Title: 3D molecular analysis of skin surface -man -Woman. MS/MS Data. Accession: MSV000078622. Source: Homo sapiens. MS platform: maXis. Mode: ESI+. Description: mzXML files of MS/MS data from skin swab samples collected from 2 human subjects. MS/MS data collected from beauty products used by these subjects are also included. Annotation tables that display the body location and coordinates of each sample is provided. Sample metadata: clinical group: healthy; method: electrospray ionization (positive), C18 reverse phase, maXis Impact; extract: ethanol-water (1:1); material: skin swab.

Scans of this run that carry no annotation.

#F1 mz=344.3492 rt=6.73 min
masses: [105.030, 106.038, 113.138, 119.091, 122.105, 123.982, 135.048, 163.077, 248.747, 258.196, 274.942, 301.138, 314.659, 324.120, 325.853, 326.342, 327.378, 344.353]
heights: [143, 139, 178, 146, 181, 185, 167, 609, 167, 195, 146, 174, 174, 157, 136, 999, 164, 501]

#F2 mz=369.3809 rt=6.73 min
masses: [199.989, 225.038, 235.826, 255.103, 274.061, 283.170, 301.129, 302.140, 304.993, 315.164, 321.156, 324.320, 327.195, 329.196, 345.203, 367.138, 367.277, 369.382]
heights: [59, 50, 62, 50, 70, 64, 79, 50, 50, 57, 59, 105, 59, 54, 78, 67, 59, 999]

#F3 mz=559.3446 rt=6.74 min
masses: [123.079, 141.025, 147.119, 151.107, 189.116, 227.131, 307.205, 371.235, 371.999, 413.212, 461.270, 499.340, 509.301, 513.608, 514.330, 542.305, 557.296, 559.352]
heights: [561, 657, 766, 547, 794, 985, 725, 575, 547, 588, 575, 561, 588, 739, 561, 602, 999, 534]

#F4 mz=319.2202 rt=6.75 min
masses: [195.147, 204.914, 235.240, 250.181, 275.243, 277.141, 303.113, 317.192, 317.324, 319.222]
heights: [323, 343, 202, 373, 363, 262, 272, 454, 414, 999]

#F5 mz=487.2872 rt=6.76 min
masses: [133.083, 195.147, 202.962, 213.222, 257.237, 275.137, 338.114, 365.152, 384.151, 402.169, 403.256, 407.336, 408.336, 409.331, 419.175, 449.215, 456.177, 485.348]
heights: [232, 329, 322, 264, 290, 271, 258, 290, 264, 361, 245, 999, 419, 264, 277, 264, 406, 239]

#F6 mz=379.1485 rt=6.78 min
masses: [105.074, 147.942, 163.138, 300.966, 310.322, 313.200, 340.178, 357.221, 358.781, 377.216, 377.259, 377.325]
heights: [475, 390, 609, 402, 512, 390, 146, 353, 475, 999, 353, 706]

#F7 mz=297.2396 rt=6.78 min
masses: [141.130, 151.148, 153.131, 169.159, 183.139, 185.150, 188.040, 219.210, 234.231, 237.143, 251.237, 252.244, 256.721, 278.216, 279.231, 279.238]
heights: [366, 305, 328, 297, 610, 267, 130, 381, 328, 267, 999, 374, 351, 359, 206, 297]

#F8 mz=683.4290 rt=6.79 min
masses: [124.080, 125.060, 152.083, 170.116, 189.049, 243.127, 331.177, 337.179, 341.281, 355.261, 380.156, 405.233, 419.216, 597.323, 598.316, 619.308, 681.274, 683.432]
heights: [212, 198, 216, 193, 226, 244, 336, 203, 198, 193, 193, 193, 235, 322, 203, 309, 212, 999]

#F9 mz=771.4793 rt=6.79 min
masses: [121.072, 133.106, 215.095, 226.964, 244.124, 271.030, 335.106, 366.124, 371.160, 399.389, 469.236, 519.323, 685.364, 685.426, 686.380, 698.410, 767.502, 771.482]
heights: [311, 305, 225, 256, 244, 250, 268, 238, 268, 244, 244, 231, 353, 268, 305, 231, 268, 999]

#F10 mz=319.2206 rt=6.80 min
masses: [88.880, 128.057, 188.163, 215.069, 248.252, 249.923, 279.123, 305.116, 308.127, 313.161, 317.201, 319.224]
heights: [135, 110, 116, 132, 88, 55, 118, 72, 168, 61, 99, 999]

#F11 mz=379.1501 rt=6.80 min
masses: [140.950, 145.946, 168.939, 177.114, 188.212, 216.947, 235.784, 255.087, 286.021, 323.011, 324.289, 331.182, 337.112, 339.147, 360.301, 374.122, 377.234, 379.151]
heights: [138, 96, 60, 69, 135, 123, 84, 102, 123, 144, 108, 51, 57, 208, 111, 60, 66, 999]

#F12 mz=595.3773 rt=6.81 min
masses: [118.084, 160.086, 215.087, 290.194, 294.676, 309.179, 435.228, 453.278, 484.818, 509.258, 510.278, 517.369, 518.368, 518.429, 519.376, 523.289, 553.231, 595.376]
heights: [119, 92, 94, 100, 92, 92, 119, 92, 98, 109, 115, 596, 286, 184, 184, 96, 90, 999]

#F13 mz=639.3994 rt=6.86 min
masses: [135.079, 151.112, 165.009, 200.102, 270.977, 292.912, 365.134, 449.144, 453.325, 493.313, 525.349, 539.401, 540.414, 561.402, 562.414, 562.483, 621.392, 639.401]
heights: [214, 267, 204, 230, 199, 246, 194, 199, 194, 199, 272, 235, 261, 999, 267, 209, 225, 638]

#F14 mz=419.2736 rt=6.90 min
masses: [145.094, 188.103, 229.082, 232.131, 276.142, 292.688, 294.216, 313.304, 327.146, 329.186, 350.386, 357.248, 380.245, 395.243, 413.285, 416.374, 417.374, 419.277]
heights: [117, 169, 117, 160, 175, 143, 112, 132, 137, 146, 129, 137, 109, 109, 120, 200, 209, 999]

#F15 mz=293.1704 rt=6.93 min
masses: [151.110, 160.136, 213.778, 214.748, 230.989, 257.056, 263.190, 269.060, 284.835, 290.133, 291.201, 293.170]
heights: [236, 303, 139, 67, 206, 230, 266, 121, 139, 164, 139, 999]

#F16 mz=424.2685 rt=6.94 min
masses: [129.059, 169.192, 187.148, 288.920, 292.299, 305.112, 311.291, 329.192, 380.248, 389.270, 413.286, 413.767, 414.284, 421.256, 421.783, 422.278, 422.348, 424.269]
heights: [35, 32, 29, 29, 35, 32, 62, 29, 31, 39, 69, 34, 34, 29, 43, 32, 33, 999]

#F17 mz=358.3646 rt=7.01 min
masses: [95.087, 108.942, 109.104, 109.146, 119.090, 158.968, 186.917, 201.132, 278.216, 288.917, 322.346, 323.767, 334.221, 340.241, 340.360, 341.166, 341.365, 356.281]
heights: [159, 192, 152, 130, 196, 138, 138, 145, 177, 141, 167, 138, 196, 167, 999, 134, 243, 384]

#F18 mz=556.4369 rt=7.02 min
masses: [113.849, 133.087, 140.049, 161.121, 177.112, 184.009, 213.231, 247.168, 257.244, 283.178, 379.245, 430.393, 440.334, 539.415, 540.424, 553.335, 554.451, 556.443]
heights: [102, 470, 128, 128, 107, 142, 120, 128, 280, 107, 104, 139, 107, 294, 259, 136, 118, 999]

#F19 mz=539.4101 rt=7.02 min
masses: [127.149, 133.089, 134.093, 135.102, 169.199, 177.040, 177.114, 213.217, 221.141, 242.131, 257.250, 280.082, 301.273, 310.189, 371.223, 431.244, 443.254, 539.411]
heights: [343, 999, 306, 320, 671, 298, 932, 775, 992, 388, 477, 291, 529, 298, 552, 320, 298, 641]

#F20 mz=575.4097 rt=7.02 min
masses: [147.062, 297.797, 305.892, 306.895, 321.118, 344.272, 365.117, 382.142, 518.457, 532.247, 533.331, 537.388, 563.343, 571.293, 573.309, 573.430, 573.788, 575.412]
heights: [58, 52, 43, 55, 55, 42, 57, 63, 65, 42, 50, 45, 58, 43, 53, 47, 65, 999]

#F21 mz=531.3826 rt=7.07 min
masses: [137.099, 188.103, 221.148, 231.116, 245.139, 319.167, 348.700, 362.917, 397.173, 402.250, 487.492, 493.252, 497.802, 510.255, 528.356, 529.337, 529.377, 531.385]
heights: [158, 121, 168, 133, 130, 146, 112, 127, 124, 124, 127, 152, 189, 133, 217, 140, 133, 999]

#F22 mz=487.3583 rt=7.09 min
masses: [143.071, 231.050, 278.280, 299.676, 306.938, 327.250, 353.163, 371.763, 377.174, 401.157, 413.213, 423.238, 445.151, 446.899, 454.327, 455.363, 463.249, 487.361]
heights: [110, 117, 113, 164, 164, 132, 176, 117, 151, 135, 132, 123, 126, 158, 142, 123, 154, 999]

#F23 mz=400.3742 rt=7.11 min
masses: [109.102, 130.884, 135.118, 136.124, 179.008, 280.205, 281.242, 287.741, 293.243, 310.297, 311.299, 312.297, 348.284, 358.241, 368.737, 381.410, 391.414, 400.378]
heights: [58, 61, 60, 70, 58, 67, 69, 93, 77, 67, 280, 174, 60, 67, 70, 60, 81, 999]

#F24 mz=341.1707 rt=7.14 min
masses: [105.034, 113.062, 125.099, 151.154, 163.075, 221.040, 251.902, 252.041, 262.251, 308.183, 309.669, 310.177, 339.117, 339.245, 339.334]
heights: [843, 515, 484, 406, 687, 406, 984, 843, 421, 578, 500, 999, 484, 780, 453]

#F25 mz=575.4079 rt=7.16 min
masses: [123.046, 263.154, 291.150, 303.164, 322.270, 337.100, 459.306, 469.148, 515.152, 535.276, 559.389, 572.186, 572.314, 573.167, 573.349, 573.414, 573.482, 575.413]
heights: [110, 113, 92, 101, 92, 107, 95, 172, 113, 110, 98, 101, 110, 101, 89, 143, 113, 999]

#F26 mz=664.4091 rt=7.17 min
masses: [140.157, 149.132, 185.122, 197.140, 225.110, 226.971, 325.202, 331.221, 365.134, 366.135, 367.136, 419.262, 462.173, 493.356, 505.383, 581.137, 582.438, 661.472]
heights: [741, 805, 725, 741, 628, 692, 692, 838, 886, 999, 709, 950, 790, 805, 838, 644, 773, 725]

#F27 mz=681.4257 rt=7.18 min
masses: [204.917, 217.116, 277.151, 280.911, 294.935, 301.096, 337.099, 365.134, 367.148, 413.222, 425.213, 583.914, 594.281, 613.073, 624.420, 677.485, 678.437, 681.430]
heights: [156, 160, 182, 234, 167, 149, 238, 334, 193, 156, 215, 160, 193, 189, 175, 167, 215, 999]

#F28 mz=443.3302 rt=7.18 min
masses: [121.098, 143.120, 154.107, 171.124, 183.116, 194.014, 235.118, 253.129, 283.211, 292.163, 325.300, 328.229, 358.011, 384.166, 434.667, 441.196, 441.277, 443.335]
heights: [68, 52, 50, 60, 59, 54, 42, 52, 42, 68, 39, 52, 40, 45, 66, 63, 41, 999]

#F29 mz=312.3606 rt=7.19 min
masses: [111.031, 149.065, 168.094, 173.095, 240.248, 247.167, 247.239, 257.228, 312.360]
heights: [357, 495, 220, 431, 275, 339, 421, 366, 999]

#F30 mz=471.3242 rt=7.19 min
masses: [192.136, 217.154, 221.185, 304.216, 313.220, 336.374, 337.119, 385.185, 405.300, 430.383, 436.320, 450.017, 451.301, 469.122, 469.247, 469.299, 469.385, 471.327]
heights: [154, 223, 137, 206, 159, 146, 137, 154, 107, 111, 146, 124, 103, 129, 184, 159, 137, 999]

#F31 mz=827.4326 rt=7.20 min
masses: [207.065, 263.167, 281.130, 360.856, 366.191, 367.846, 383.090, 425.214, 426.220, 427.208, 428.221, 441.227, 520.992, 659.408, 689.426, 738.354, 796.990, 822.949]
heights: [240, 235, 200, 245, 200, 250, 260, 999, 390, 200, 260, 205, 205, 220, 230, 220, 210, 215]

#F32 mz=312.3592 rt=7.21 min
masses: [105.028, 105.053, 149.050, 149.067, 173.035, 205.864, 239.989, 242.958, 255.135, 294.280, 297.213, 302.687, 312.361]
heights: [190, 162, 67, 221, 146, 32, 186, 186, 91, 217, 122, 118, 999]

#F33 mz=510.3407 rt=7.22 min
masses: [122.960, 167.960, 170.939, 177.973, 232.128, 275.299, 292.245, 311.290, 327.197, 341.294, 349.175, 412.125, 430.397, 431.387, 453.253, 496.412, 508.296, 510.345]
heights: [120, 129, 142, 120, 145, 148, 123, 525, 181, 153, 161, 129, 350, 120, 153, 129, 120, 999]

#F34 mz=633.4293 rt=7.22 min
masses: [137.136, 142.942, 226.941, 233.081, 263.180, 306.184, 337.104, 338.103, 377.266, 414.253, 417.707, 551.346, 579.034, 591.098, 631.328, 631.387, 631.435, 633.430]
heights: [204, 216, 250, 238, 267, 233, 272, 261, 375, 210, 244, 204, 272, 216, 244, 346, 227, 999]

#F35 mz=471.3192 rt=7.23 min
masses: [125.057, 171.100, 223.093, 232.128, 263.199, 264.939, 300.199, 311.290, 313.294, 337.689, 365.293, 385.173, 425.209, 439.732, 453.354, 454.325, 469.295, 469.450]
heights: [606, 530, 575, 757, 606, 742, 485, 439, 560, 500, 530, 485, 485, 439, 742, 530, 999, 636]

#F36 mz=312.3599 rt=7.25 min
masses: [149.070, 149.096, 173.137, 201.160, 221.150, 221.195, 259.237, 312.364]
heights: [167, 171, 196, 171, 117, 113, 130, 999]

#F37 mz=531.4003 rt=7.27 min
masses: [95.083, 175.144, 187.116, 194.975, 203.075, 218.012, 274.965, 286.217, 289.120, 296.223, 341.273, 358.769, 363.182, 505.308, 509.298, 512.343, 528.333, 529.352]
heights: [672, 690, 817, 727, 581, 635, 690, 635, 581, 944, 635, 836, 799, 799, 799, 999, 854, 654]

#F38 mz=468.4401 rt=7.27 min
masses: [163.140, 199.009, 275.190, 283.178, 284.183, 291.100, 292.238, 311.298, 352.295, 385.190, 408.324, 417.362, 420.891, 431.280, 465.371, 466.196, 466.329, 466.385]
heights: [493, 352, 605, 535, 478, 816, 436, 999, 577, 774, 436, 450, 394, 338, 408, 577, 521, 478]

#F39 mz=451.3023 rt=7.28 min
masses: [130.838, 137.094, 147.064, 189.884, 221.192, 322.192, 343.257, 386.202, 403.320, 413.323, 413.508, 414.326, 417.350, 428.895, 430.504, 431.327, 432.328, 449.270]
heights: [641, 421, 410, 379, 400, 757, 347, 347, 368, 999, 484, 883, 410, 337, 421, 337, 347, 431]

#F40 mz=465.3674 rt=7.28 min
masses: [164.838, 270.162, 277.171, 284.177, 305.245, 331.950, 345.251, 362.927, 365.138, 368.349, 369.356, 374.315, 423.950, 427.215, 449.317, 463.217, 463.289, 463.327]
heights: [324, 352, 577, 521, 338, 492, 549, 338, 422, 703, 394, 591, 394, 507, 591, 577, 999, 873]

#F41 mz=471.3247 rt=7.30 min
masses: [99.981, 134.026, 189.166, 297.241, 361.186, 379.140, 399.317, 413.205, 426.347, 429.237, 435.333, 439.207, 451.146, 467.784, 469.347, 469.431, 469.792, 471.329]
heights: [86, 76, 94, 76, 82, 58, 64, 56, 66, 76, 50, 78, 60, 54, 100, 138, 72, 999]

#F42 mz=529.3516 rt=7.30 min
masses: [109.962, 143.068, 171.101, 213.121, 226.115, 256.903, 284.267, 325.201, 381.228, 411.269, 421.205, 451.374, 471.229, 487.843, 505.299, 505.657, 524.743, 527.338]
heights: [284, 309, 264, 284, 290, 239, 251, 258, 258, 264, 277, 251, 277, 277, 309, 271, 458, 999]

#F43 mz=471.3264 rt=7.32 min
masses: [125.098, 199.130, 242.085, 243.214, 257.034, 318.961, 427.199, 430.893, 431.245, 435.309, 451.358, 469.073, 469.193, 469.375, 469.443, 469.487, 471.331]
heights: [99, 54, 79, 71, 95, 50, 61, 54, 36, 59, 63, 46, 55, 30, 83, 71, 999]

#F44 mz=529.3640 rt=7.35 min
masses: [135.086, 186.015, 231.141, 241.163, 245.095, 249.113, 259.132, 261.138, 261.717, 388.260, 421.166, 451.325, 452.327, 526.356, 526.418, 526.826, 527.342, 529.370]
heights: [265, 379, 295, 288, 272, 280, 333, 280, 265, 272, 272, 265, 348, 325, 272, 288, 340, 999]

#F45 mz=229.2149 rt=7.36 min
masses: [103.076, 104.080, 113.092, 139.111, 195.145, 198.103, 213.153, 229.215]
heights: [157, 179, 143, 150, 132, 161, 176, 999]

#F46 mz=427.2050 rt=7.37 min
masses: [133.083, 142.942, 157.828, 207.980, 227.119, 302.892, 311.290, 325.291, 343.966, 348.314, 362.144, 363.247, 368.252, 411.375, 419.459, 421.721, 425.212, 425.285]
heights: [379, 548, 379, 298, 451, 282, 363, 290, 379, 379, 491, 419, 363, 403, 354, 290, 403, 999]

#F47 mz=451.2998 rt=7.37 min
masses: [165.076, 193.115, 203.181, 244.074, 267.265, 273.187, 279.147, 317.186, 327.300, 340.164, 341.156, 379.024, 397.347, 416.253, 431.277, 431.335, 449.277, 451.294]
heights: [379, 219, 306, 314, 292, 328, 335, 306, 306, 306, 314, 379, 262, 423, 357, 481, 438, 999]

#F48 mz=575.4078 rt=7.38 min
masses: [138.054, 147.086, 187.116, 245.167, 259.051, 329.233, 368.245, 385.319, 397.336, 398.352, 465.201, 495.204, 498.069, 499.585, 561.371, 573.460, 573.851, 575.413]
heights: [157, 147, 166, 180, 189, 170, 193, 170, 226, 161, 147, 207, 152, 216, 166, 258, 180, 999]

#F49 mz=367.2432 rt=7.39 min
masses: [74.940, 112.129, 141.842, 170.971, 194.187, 201.129, 270.165, 275.273, 286.140, 289.235, 315.897, 322.164, 322.246, 347.033, 364.264, 365.137, 365.233, 367.245]
heights: [109, 122, 91, 95, 82, 84, 72, 91, 102, 93, 93, 100, 72, 122, 75, 999, 86, 811]

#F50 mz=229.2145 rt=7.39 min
masses: [109.102, 145.132, 151.120, 182.966, 184.825, 186.953, 199.096, 211.048, 229.215]
heights: [193, 62, 219, 187, 146, 203, 94, 187, 999]

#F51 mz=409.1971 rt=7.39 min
masses: [88.907, 123.082, 239.229, 300.203, 320.997, 327.296, 330.664, 346.206, 346.847, 367.244, 368.809, 369.245, 388.176, 407.195, 407.239, 407.351, 409.200]
heights: [114, 63, 67, 84, 77, 105, 130, 118, 91, 167, 12, 95, 65, 70, 86, 44, 999]

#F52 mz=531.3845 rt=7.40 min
masses: [227.092, 243.940, 325.247, 337.087, 345.281, 369.219, 384.308, 402.210, 403.172, 403.252, 425.218, 462.290, 469.335, 487.241, 493.159, 511.393, 529.372, 531.385]
heights: [127, 174, 139, 210, 206, 151, 123, 182, 170, 151, 155, 170, 155, 170, 123, 170, 503, 999]

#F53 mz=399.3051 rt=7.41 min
masses: [217.123, 283.265, 306.899, 317.775, 326.289, 347.141, 352.356, 355.193, 356.199, 381.329, 386.039, 394.437, 397.389, 399.311]
heights: [34, 52, 43, 33, 44, 51, 50, 54, 65, 43, 84, 41, 66, 999]

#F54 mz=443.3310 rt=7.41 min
masses: [261.237, 263.249, 284.298, 295.186, 311.299, 313.210, 329.974, 347.300, 364.332, 378.191, 383.267, 412.748, 422.298, 440.210, 441.003, 441.254, 441.324, 443.334]
heights: [79, 68, 75, 93, 63, 143, 55, 63, 72, 85, 61, 69, 66, 63, 55, 55, 108, 999]

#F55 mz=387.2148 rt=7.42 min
masses: [103.047, 107.920, 129.053, 131.979, 133.077, 148.991, 153.037, 167.002, 167.149, 255.221, 324.319, 366.367, 367.374, 368.373, 385.179, 385.286, 385.386, 387.217]
heights: [354, 256, 327, 310, 513, 477, 265, 292, 318, 460, 248, 310, 999, 336, 354, 716, 310, 858]

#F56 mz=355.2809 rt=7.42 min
masses: [117.076, 123.137, 129.014, 168.081, 171.156, 198.243, 258.962, 262.881, 273.123, 292.178, 295.274, 303.169, 331.223, 331.301, 332.310, 352.400, 353.279, 355.284]
heights: [55, 36, 44, 57, 48, 49, 43, 55, 44, 54, 49, 32, 37, 124, 48, 71, 35, 999]

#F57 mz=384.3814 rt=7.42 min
masses: [107.966, 148.989, 163.148, 191.175, 199.133, 206.202, 223.900, 257.252, 296.120, 335.412, 344.698, 349.362, 361.205, 365.317, 366.376, 367.373, 368.363, 382.165]
heights: [183, 208, 146, 112, 162, 129, 117, 196, 204, 137, 204, 166, 254, 187, 999, 275, 133, 104]

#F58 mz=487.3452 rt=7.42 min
masses: [175.914, 203.178, 204.109, 259.199, 295.200, 296.196, 303.221, 313.155, 322.232, 331.168, 331.215, 403.193, 421.188, 422.188, 439.185, 440.331, 472.834, 485.112]
heights: [954, 620, 636, 605, 666, 999, 817, 590, 863, 878, 560, 817, 984, 575, 575, 681, 620, 666]

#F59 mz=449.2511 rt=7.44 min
masses: [147.064, 147.086, 178.077, 244.118, 256.106, 281.216, 285.982, 308.061, 364.078, 369.299, 370.302, 371.306, 390.218, 405.249, 406.793, 409.201, 438.320, 449.257]
heights: [61, 99, 61, 88, 69, 76, 67, 88, 76, 999, 204, 95, 82, 76, 78, 196, 80, 149]

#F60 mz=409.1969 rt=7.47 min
masses: [142.941, 152.958, 197.143, 228.172, 245.038, 254.001, 297.243, 310.296, 311.258, 388.320, 392.394, 407.289, 407.318, 409.201]
heights: [163, 136, 117, 70, 132, 97, 171, 109, 280, 93, 78, 105, 113, 999]
